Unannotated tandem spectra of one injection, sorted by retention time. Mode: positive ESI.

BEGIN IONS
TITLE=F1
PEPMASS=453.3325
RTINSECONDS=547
453.337 100
187.034 56
188.042 11
195.970 11
216.926 10
302.838 10
101.073 9
338.884 8
413.283 7
451.237 7
221.153 7
90.976 7
236.133 7
337.850 6
193.073 6
213.982 6
419.262 6
139.106 6
END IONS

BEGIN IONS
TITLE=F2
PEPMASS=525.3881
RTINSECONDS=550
525.390 100
325.211 61
245.149 25
326.216 13
190.904 7
337.101 6
522.478 6
522.594 5
325.159 5
523.423 5
325.137 5
523.592 5
523.252 5
211.075 5
184.893 4
327.205 4
291.997 4
522.564 4
END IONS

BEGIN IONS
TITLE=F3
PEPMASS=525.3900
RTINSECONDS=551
525.388 100
245.148 22
325.212 21
326.214 13
523.604 6
190.902 5
506.496 5
523.229 3
235.960 3
206.923 3
157.126 3
522.594 3
352.212 3
203.148 3
386.974 3
227.172 3
367.244 2
104.012 2
END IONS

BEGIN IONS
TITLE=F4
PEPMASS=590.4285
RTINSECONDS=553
587.549 100
588.551 77
532.469 36
588.878 16
533.476 11
588.396 10
587.453 9
325.209 7
184.891 7
570.513 5
588.325 5
590.424 5
352.906 5
163.077 5
544.969 5
322.974 4
571.547 4
354.951 4
END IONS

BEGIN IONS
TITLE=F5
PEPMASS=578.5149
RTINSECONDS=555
578.509 100
575.409 22
576.415 11
576.463 8
226.951 7
575.319 7
313.203 7
576.283 6
558.478 5
318.122 5
349.218 5
429.216 5
467.926 5
557.507 5
575.794 5
353.309 4
391.873 4
207.950 4
END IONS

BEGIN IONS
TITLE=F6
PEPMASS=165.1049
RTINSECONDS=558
124.087 100
125.089 17
148.084 17
125.069 7
107.064 4
84.042 4
96.062 4
108.064 3
106.065 3
110.081 3
123.099 3
147.042 3
149.072 3
107.087 3
83.057 2
97.865 2
END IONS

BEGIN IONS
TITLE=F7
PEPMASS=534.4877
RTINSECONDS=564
534.485 100
264.266 13
282.277 10
531.375 9
532.376 6
184.891 5
531.325 5
532.279 5
175.022 5
226.958 5
400.040 4
242.930 4
252.268 4
461.289 4
358.927 4
417.249 4
518.497 4
97.065 4
END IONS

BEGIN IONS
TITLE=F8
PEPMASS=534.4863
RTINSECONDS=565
534.487 100
264.268 16
531.400 6
518.492 4
520.507 4
532.298 4
531.350 4
299.050 3
87.978 3
282.276 3
531.485 3
448.244 3
158.964 3
399.927 3
83.085 3
123.116 3
151.015 3
487.275 3
END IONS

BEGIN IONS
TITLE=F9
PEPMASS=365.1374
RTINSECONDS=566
365.133 100
158.965 13
90.977 11
226.950 8
184.885 6
239.093 4
322.976 3
102.020 3
227.957 2
267.108 2
114.071 2
191.006 2
335.185 2
363.252 2
307.164 2
116.052 2
323.101 2
226.911 2
END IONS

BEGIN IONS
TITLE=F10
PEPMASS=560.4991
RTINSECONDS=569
560.502 100
527.403 33
327.225 18
544.523 18
217.822 12
121.105 12
245.149 11
252.268 11
80.947 11
195.098 11
558.424 10
264.265 9
557.457 9
419.349 9
269.075 8
284.292 8
109.101 8
327.339 8
END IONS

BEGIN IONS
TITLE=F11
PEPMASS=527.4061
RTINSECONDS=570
527.406 100
327.224 33
245.151 21
328.233 14
273.178 7
246.155 6
508.509 5
282.281 4
525.443 3
506.496 3
180.987 3
509.513 3
197.006 3
311.158 2
164.917 2
241.102 2
296.270 2
256.266 2
END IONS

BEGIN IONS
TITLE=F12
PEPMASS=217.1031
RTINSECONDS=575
217.106 100
80.949 13
90.039 5
90.980 5
161.856 4
160.031 4
176.123 4
200.118 3
199.096 3
148.977 3
162.099 3
135.096 2
176.090 2
END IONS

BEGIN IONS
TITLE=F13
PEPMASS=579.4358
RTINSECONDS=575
579.435 100
576.456 37
299.198 30
576.412 25
325.213 21
296.894 14
399.945 14
263.959 12
513.378 12
577.463 11
576.339 10
158.965 9
576.522 9
533.026 9
200.124 8
306.250 8
537.240 8
203.129 7
END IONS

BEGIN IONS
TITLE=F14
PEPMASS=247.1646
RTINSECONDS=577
124.087 100
247.168 14
125.090 11
165.113 6
190.023 6
80.952 5
148.087 5
140.105 4
188.081 4
106.084 4
207.066 4
124.035 3
180.024 3
END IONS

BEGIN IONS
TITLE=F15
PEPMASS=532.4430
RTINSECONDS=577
532.443 100
226.951 14
530.850 12
90.976 12
529.455 10
530.384 9
282.279 7
399.058 7
530.576 7
529.406 7
530.330 7
303.234 6
297.162 6
97.048 6
235.962 6
370.975 6
462.169 6
87.977 5
END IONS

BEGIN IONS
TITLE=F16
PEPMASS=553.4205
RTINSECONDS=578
553.419 100
325.212 23
550.629 20
273.180 14
551.639 9
326.218 7
274.181 4
534.536 3
550.717 2
87.045 2
551.301 2
327.231 2
216.922 2
203.126 2
550.553 1
128.063 1
133.085 1
364.934 1
END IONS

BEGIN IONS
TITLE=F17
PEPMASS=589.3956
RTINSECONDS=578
587.548 100
553.419 28
570.537 23
589.398 19
264.275 19
80.948 12
325.206 11
273.177 11
587.326 9
531.441 9
587.456 9
586.523 8
572.547 7
123.043 7
285.075 7
334.880 7
571.514 7
586.044 7
END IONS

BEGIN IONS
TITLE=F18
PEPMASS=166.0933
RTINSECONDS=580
124.087 100
125.073 18
148.088 15
81.043 7
149.095 5
151.016 4
82.008 4
84.934 3
85.040 3
82.028 3
107.061 3
107.042 2
108.004 2
149.074 2
162.123 2
153.077 2
END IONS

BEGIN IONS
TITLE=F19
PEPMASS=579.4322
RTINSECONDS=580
579.433 100
299.195 34
325.216 32
576.452 31
362.910 16
209.084 16
576.394 13
576.499 13
577.390 13
326.213 12
577.427 12
572.375 12
331.946 11
339.173 11
104.009 11
243.027 10
303.948 10
127.972 10
END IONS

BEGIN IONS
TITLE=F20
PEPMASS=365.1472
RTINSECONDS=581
226.951 100
158.963 70
90.976 52
363.173 40
235.948 13
244.039 12
121.060 11
295.022 11
277.118 10
181.080 10
261.111 10
305.125 10
114.052 9
197.120 9
200.975 9
298.124 9
95.086 8
190.047 8
END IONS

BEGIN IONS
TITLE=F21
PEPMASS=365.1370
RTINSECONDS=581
365.136 100
226.951 12
158.967 7
90.977 7
363.219 4
228.963 2
321.183 2
363.120 2
363.176 2
184.888 2
139.043 2
123.038 2
295.087 2
90.918 2
113.063 2
307.156 2
321.921 2
227.955 2
END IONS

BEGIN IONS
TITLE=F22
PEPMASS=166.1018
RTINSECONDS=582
124.087 100
166.099 87
125.083 8
148.089 7
84.049 3
END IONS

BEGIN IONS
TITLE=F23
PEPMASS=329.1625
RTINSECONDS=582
90.976 100
327.180 60
207.127 55
183.061 53
137.060 47
255.121 47
184.068 40
149.060 32
143.004 31
195.969 29
215.154 29
209.917 28
213.980 28
230.139 27
165.111 25
263.962 25
327.147 25
105.004 24
END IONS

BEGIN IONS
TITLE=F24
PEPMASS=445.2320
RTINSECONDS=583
445.238 100
443.337 85
443.287 19
399.233 18
117.062 10
443.239 8
107.064 8
237.141 8
183.055 7
263.205 7
442.231 7
160.086 6
169.030 6
254.024 6
166.089 6
181.084 6
229.109 6
100.114 6
END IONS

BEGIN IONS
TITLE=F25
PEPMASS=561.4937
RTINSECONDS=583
561.502 100
559.382 66
263.238 28
559.526 27
559.312 16
245.226 14
165.128 11
281.244 11
246.233 10
310.311 10
111.116 10
97.102 10
233.033 10
515.289 10
125.099 9
85.100 8
169.122 8
197.167 8
END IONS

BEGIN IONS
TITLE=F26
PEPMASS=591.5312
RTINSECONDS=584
589.516 100
588.565 87
589.448 63
588.354 59
589.354 57
473.714 56
220.922 53
273.205 47
197.080 44
588.468 43
188.156 41
588.394 41
572.551 40
589.285 38
589.941 38
339.174 37
382.173 37
489.264 37
END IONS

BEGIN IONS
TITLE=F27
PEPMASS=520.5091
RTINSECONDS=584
264.270 100
520.515 65
265.276 31
282.281 19
252.267 17
502.501 10
517.385 9
295.902 7
518.505 7
503.498 6
517.337 6
306.003 5
264.217 5
253.269 5
281.082 5
518.267 5
349.156 4
266.279 4
END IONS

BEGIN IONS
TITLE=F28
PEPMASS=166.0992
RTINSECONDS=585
124.087 100
166.097 94
125.070 8
148.086 4
84.043 3
147.092 3
81.042 2
END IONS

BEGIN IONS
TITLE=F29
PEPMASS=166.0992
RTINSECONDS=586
124.087 100
166.097 94
84.045 5
125.073 4
107.061 3
109.009 2
END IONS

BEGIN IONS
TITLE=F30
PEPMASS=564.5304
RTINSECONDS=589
264.269 100
546.523 69
547.527 31
561.319 24
265.271 19
562.332 17
362.929 16
561.371 16
282.274 16
252.269 12
528.518 12
561.506 11
562.497 9
515.316 9
226.952 8
283.280 7
529.523 5
90.976 5
END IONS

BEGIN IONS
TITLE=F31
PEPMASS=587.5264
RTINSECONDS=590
305.250 100
585.455 90
306.253 75
494.890 60
549.545 49
541.013 46
193.126 39
177.119 38
209.158 38
585.367 38
221.155 37
324.305 37
584.568 37
157.101 36
246.233 36
132.989 34
171.118 33
304.195 33
END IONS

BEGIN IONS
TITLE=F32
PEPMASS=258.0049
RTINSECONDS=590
90.976 100
87.980 16
216.095 12
201.134 11
108.985 8
256.158 8
111.080 8
190.019 8
206.089 8
215.153 8
152.963 7
167.071 7
124.085 6
120.986 6
89.062 6
173.085 6
104.009 5
208.915 5
END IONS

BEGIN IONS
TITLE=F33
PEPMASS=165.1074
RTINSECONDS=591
124.087 100
165.111 37
125.077 6
83.058 6
148.087 4
151.112 4
124.050 3
149.073 3
84.055 3
107.063 3
123.078 2
123.091 2
END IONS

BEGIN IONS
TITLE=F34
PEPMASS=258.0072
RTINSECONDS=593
90.977 100
190.016 23
147.012 13
155.965 12
87.978 10
122.022 9
120.990 8
199.072 8
191.019 8
202.127 7
239.151 7
255.047 7
239.122 6
189.019 6
241.268 6
125.106 5
171.995 5
108.984 5
END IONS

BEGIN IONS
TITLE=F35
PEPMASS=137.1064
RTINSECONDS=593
137.106 100
95.063 9
97.079 9
96.046 6
83.059 6
135.051 5
END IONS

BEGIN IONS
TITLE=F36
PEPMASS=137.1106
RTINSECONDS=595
137.107 100
83.060 13
80.945 10
END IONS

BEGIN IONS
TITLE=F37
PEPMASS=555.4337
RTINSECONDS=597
555.434 100
327.228 54
553.351 46
553.855 38
552.634 25
553.448 21
273.170 16
328.229 16
553.273 12
137.046 12
158.965 11
352.801 11
355.188 11
534.513 11
261.183 10
274.828 10
552.343 10
443.833 10
END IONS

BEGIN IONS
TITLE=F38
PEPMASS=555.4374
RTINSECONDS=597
555.436 100
273.178 29
327.227 28
553.351 23
553.853 11
553.277 7
218.920 7
328.232 7
274.184 5
264.272 5
355.197 4
216.924 4
158.965 4
536.367 4
534.518 4
87.044 4
327.184 4
487.291 4
END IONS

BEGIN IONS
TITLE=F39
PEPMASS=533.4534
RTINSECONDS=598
533.449 100
226.954 31
531.388 28
531.354 26
531.485 25
531.312 22
90.975 21
530.846 14
530.375 11
530.289 9
158.961 8
329.228 8
530.333 7
314.052 7
190.019 7
505.031 7
516.449 7
531.842 7
END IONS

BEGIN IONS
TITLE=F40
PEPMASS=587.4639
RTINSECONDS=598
587.467 100
584.506 51
104.013 39
494.908 34
385.188 31
585.481 30
235.966 29
123.047 23
152.196 23
219.929 23
555.466 23
386.954 22
177.842 22
203.099 22
233.069 22
263.974 22
368.954 21
352.900 20
END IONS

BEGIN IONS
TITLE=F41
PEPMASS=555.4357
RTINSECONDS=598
555.436 100
327.228 27
273.179 12
553.348 7
328.231 5
552.637 4
553.848 4
553.875 4
553.308 3
355.200 3
553.545 2
534.523 2
535.531 2
274.187 2
553.264 2
89.059 2
278.320 2
530.875 2
END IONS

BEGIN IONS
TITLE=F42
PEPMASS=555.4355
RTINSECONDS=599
555.435 100
327.227 30
273.183 15
553.351 6
328.230 5
553.844 5
299.197 3
274.183 3
553.298 2
553.243 1
301.207 1
278.287 1
221.132 1
271.289 1
276.046 1
307.115 1
329.234 1
534.518 1
END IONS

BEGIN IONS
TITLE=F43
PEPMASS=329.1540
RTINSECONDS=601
329.158 100
327.171 18
149.060 17
90.978 13
121.071 11
165.113 11
327.380 9
137.055 8
255.121 8
271.152 8
226.123 7
136.050 7
139.033 7
311.220 6
211.085 6
148.087 5
256.126 5
285.147 5
END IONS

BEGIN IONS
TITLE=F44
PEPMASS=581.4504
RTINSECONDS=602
581.455 100
327.228 35
299.196 34
87.044 8
300.194 5
420.193 4
579.319 4
101.075 4
244.163 4
195.974 4
81.029 4
579.478 4
522.280 3
578.669 3
328.155 3
578.359 3
343.192 3
353.185 3
END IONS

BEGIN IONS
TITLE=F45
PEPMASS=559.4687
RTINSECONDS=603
559.472 100
557.443 21
556.444 20
557.495 10
328.231 9
263.238 9
274.179 8
556.381 7
327.230 6
184.062 5
203.117 5
556.332 5
245.223 5
237.109 4
538.364 4
207.141 4
221.216 4
97.102 4
END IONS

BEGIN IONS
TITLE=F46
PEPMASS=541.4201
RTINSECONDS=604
541.421 100
287.198 57
522.528 27
284.295 18
539.282 14
288.205 8
305.203 7
523.533 7
117.095 6
523.359 6
268.307 6
302.308 6
319.030 6
539.623 6
226.953 6
319.156 6
128.874 5
256.267 5
END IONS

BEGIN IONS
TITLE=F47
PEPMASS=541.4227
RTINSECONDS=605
541.421 100
287.198 59
523.524 16
288.199 10
273.180 9
522.518 9
539.266 8
284.295 7
289.198 6
538.345 5
254.280 5
437.289 5
328.225 4
491.307 4
351.326 4
519.056 4
166.088 4
256.263 4
END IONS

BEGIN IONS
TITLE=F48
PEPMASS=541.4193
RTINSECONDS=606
541.423 100
287.195 71
299.201 11
288.206 10
273.177 6
112.119 6
131.032 6
538.361 6
411.237 5
453.260 5
538.327 5
226.959 5
538.529 5
284.291 5
137.058 5
180.176 5
292.186 5
328.204 5
END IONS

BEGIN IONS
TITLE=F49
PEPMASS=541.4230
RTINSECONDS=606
541.419 100
287.197 69
522.525 11
288.198 10
299.194 10
538.288 10
539.290 9
539.360 7
190.022 5
150.144 4
365.190 4
498.986 4
501.436 4
273.186 4
201.011 4
538.531 4
364.000 4
539.242 4
END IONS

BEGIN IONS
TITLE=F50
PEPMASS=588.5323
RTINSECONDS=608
588.538 100
585.491 90
586.496 38
368.955 9
235.969 7
238.195 7
541.504 7
585.392 6
219.770 6
263.956 6
231.055 6
233.069 6
585.568 6
586.381 5
255.162 5
565.387 5
300.940 4
316.959 4
END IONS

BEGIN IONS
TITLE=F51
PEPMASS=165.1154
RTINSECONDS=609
124.088 100
165.114 40
148.088 12
125.083 11
123.090 7
146.101 4
83.059 4
107.061 3
END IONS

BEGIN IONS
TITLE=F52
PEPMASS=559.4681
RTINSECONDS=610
559.466 100
515.323 14
87.045 12
557.278 11
557.486 10
175.148 9
151.110 9
183.058 8
114.928 7
457.274 7
357.170 7
83.086 6
516.328 6
203.131 6
226.119 6
373.181 6
86.061 6
557.381 6
END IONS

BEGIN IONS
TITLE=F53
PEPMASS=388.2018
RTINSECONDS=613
388.202 100
169.031 43
168.039 26
386.222 25
191.016 24
255.119 20
123.047 18
255.059 17
184.889 17
274.925 16
318.097 16
101.074 16
148.009 16
223.148 16
284.164 16
90.976 15
281.068 14
342.016 14
END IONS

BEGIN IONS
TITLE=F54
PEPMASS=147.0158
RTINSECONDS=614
123.964 100
133.959 10
121.964 7
122.965 5
105.000 3
123.906 3
132.051 2
END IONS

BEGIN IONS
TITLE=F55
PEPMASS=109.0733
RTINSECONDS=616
109.076 100
108.082 28
108.056 4
END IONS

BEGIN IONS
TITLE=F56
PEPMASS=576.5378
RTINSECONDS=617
576.532 100
574.363 19
170.028 19
573.359 17
246.078 15
298.314 15
563.592 10
562.570 10
203.055 10
200.125 9
244.135 9
112.990 8
573.498 8
87.978 8
573.305 8
271.088 7
396.317 7
263.958 7
END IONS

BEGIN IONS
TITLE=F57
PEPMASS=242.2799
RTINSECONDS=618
242.284 100
107.965 16
195.962 13
186.089 13
133.077 10
189.114 9
87.978 8
96.086 8
175.032 7
173.987 7
173.014 7
179.096 7
85.102 6
175.957 6
201.147 5
214.990 5
END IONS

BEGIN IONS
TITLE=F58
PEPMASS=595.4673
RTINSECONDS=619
595.466 100
504.925 58
313.211 44
368.954 41
195.969 40
158.965 22
331.946 22
593.359 20
217.958 18
287.194 17
226.956 15
593.304 15
555.432 14
327.217 14
447.990 14
408.947 13
386.881 12
593.391 12
END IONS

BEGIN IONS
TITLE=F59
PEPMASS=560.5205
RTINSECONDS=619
560.520 100
87.046 5
282.277 5
226.953 5
515.318 5
557.404 4
338.114 4
235.958 4
467.518 4
497.253 4
559.011 4
347.303 3
491.090 3
234.032 3
317.206 3
510.518 3
205.083 3
334.237 3
END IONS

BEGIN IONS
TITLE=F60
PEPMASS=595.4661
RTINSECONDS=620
595.466 100
313.210 52
504.922 44
327.224 41
331.947 33
226.955 30
368.949 30
195.967 26
263.957 25
235.961 18
287.192 17
555.441 14
552.923 12
314.213 11
300.948 11
408.943 11
556.464 11
144.075 10
END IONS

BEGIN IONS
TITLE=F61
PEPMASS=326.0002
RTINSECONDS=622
90.977 100
158.962 41
105.011 11
208.913 11
192.113 10
256.959 10
215.069 10
136.112 9
197.079 9
267.154 9
324.166 9
240.983 8
255.108 8
87.050 7
179.073 7
173.982 7
183.056 7
190.898 7
END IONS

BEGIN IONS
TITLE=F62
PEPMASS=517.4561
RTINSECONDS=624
515.352 100
517.450 46
331.956 7
205.081 6
295.896 6
163.011 6
428.980 6
300.957 5
275.969 5
426.912 5
279.019 5
162.986 4
276.239 4
347.145 4
87.092 4
205.046 4
255.922 4
288.133 4
END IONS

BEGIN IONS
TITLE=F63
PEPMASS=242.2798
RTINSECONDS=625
107.968 100
116.919 40
177.011 37
133.002 34
195.972 30
196.046 30
229.165 27
173.986 24
130.027 21
203.075 21
215.128 19
126.027 18
213.982 18
END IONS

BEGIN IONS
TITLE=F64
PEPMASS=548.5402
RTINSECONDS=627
548.536 100
264.271 61
265.269 27
282.286 22
545.353 20
191.179 19
107.084 14
284.298 14
471.954 14
522.009 13
546.279 13
229.140 13
305.137 13
170.030 12
233.224 12
493.426 12
545.234 12
206.143 11
END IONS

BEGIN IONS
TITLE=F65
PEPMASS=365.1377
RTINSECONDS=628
365.135 100
226.948 25
158.963 22
90.977 20
363.230 9
363.154 6
162.997 6
163.073 6
230.081 4
216.921 3
229.088 3
363.265 3
149.129 3
206.823 3
263.089 3
363.112 3
123.043 3
158.090 3
END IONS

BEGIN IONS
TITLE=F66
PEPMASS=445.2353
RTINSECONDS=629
445.238 100
443.331 54
315.091 19
263.957 11
226.959 10
443.245 10
242.925 8
167.071 7
442.999 7
331.943 7
399.237 7
255.118 7
174.016 7
175.041 6
169.997 6
101.074 5
283.163 5
379.220 5
END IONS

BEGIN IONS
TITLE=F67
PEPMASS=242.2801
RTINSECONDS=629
125.978 100
195.972 93
136.113 83
185.110 76
175.026 62
203.084 62
87.976 60
107.965 57
173.018 57
162.077 55
163.098 52
199.048 52
90.978 50
161.109 50
216.142 45
106.948 40
226.124 40
END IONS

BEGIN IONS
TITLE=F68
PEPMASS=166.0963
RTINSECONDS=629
166.098 100
124.087 67
125.082 7
108.002 2
124.058 2
148.087 2
150.064 2
83.060 2
84.046 1
123.934 1
END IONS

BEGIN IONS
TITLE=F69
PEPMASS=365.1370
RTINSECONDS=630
365.135 100
90.976 16
226.950 16
158.963 12
363.156 6
163.077 5
253.108 5
348.155 3
349.161 2
219.919 2
226.861 2
228.119 2
228.965 2
261.134 2
121.063 2
173.984 2
177.083 2
217.120 2
END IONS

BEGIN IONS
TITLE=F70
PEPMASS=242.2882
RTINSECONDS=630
90.976 100
187.097 48
157.097 37
195.962 36
107.965 35
106.953 33
173.991 31
183.102 29
122.087 27
157.080 27
226.110 27
224.120 25
201.079 23
202.132 23
214.104 23
202.114 21
END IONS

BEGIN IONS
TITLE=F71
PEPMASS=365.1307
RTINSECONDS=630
226.952 100
90.977 83
158.963 54
162.997 32
363.177 22
265.083 16
193.089 15
87.979 13
169.046 11
298.977 11
314.889 11
355.264 11
176.977 10
295.109 10
291.153 10
184.883 10
225.181 10
225.073 9
END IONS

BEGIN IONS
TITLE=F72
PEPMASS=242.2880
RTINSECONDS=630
242.286 100
85.098 9
142.158 7
133.073 7
195.968 6
90.977 6
191.982 6
204.120 6
213.977 6
173.991 6
221.016 6
106.949 5
214.136 5
176.067 5
END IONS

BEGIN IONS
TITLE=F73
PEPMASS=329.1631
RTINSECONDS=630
90.977 100
327.145 64
149.058 59
158.947 55
191.023 55
207.128 52
195.967 51
283.152 50
255.125 44
263.958 42
137.055 41
83.010 40
88.977 33
125.020 31
147.989 31
148.011 31
242.180 31
285.145 31
END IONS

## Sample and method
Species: Homo sapiens
Acquired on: impact
Preparation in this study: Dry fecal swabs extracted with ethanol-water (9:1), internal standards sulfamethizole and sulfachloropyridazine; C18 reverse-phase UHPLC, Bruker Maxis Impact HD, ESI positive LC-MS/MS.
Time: day 2
Material: feces
Extract: ethanol-water (9:1)
Clinical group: healthy
Method: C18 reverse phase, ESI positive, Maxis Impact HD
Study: Malawi Legume Study
Tags: Stool, metabolomics
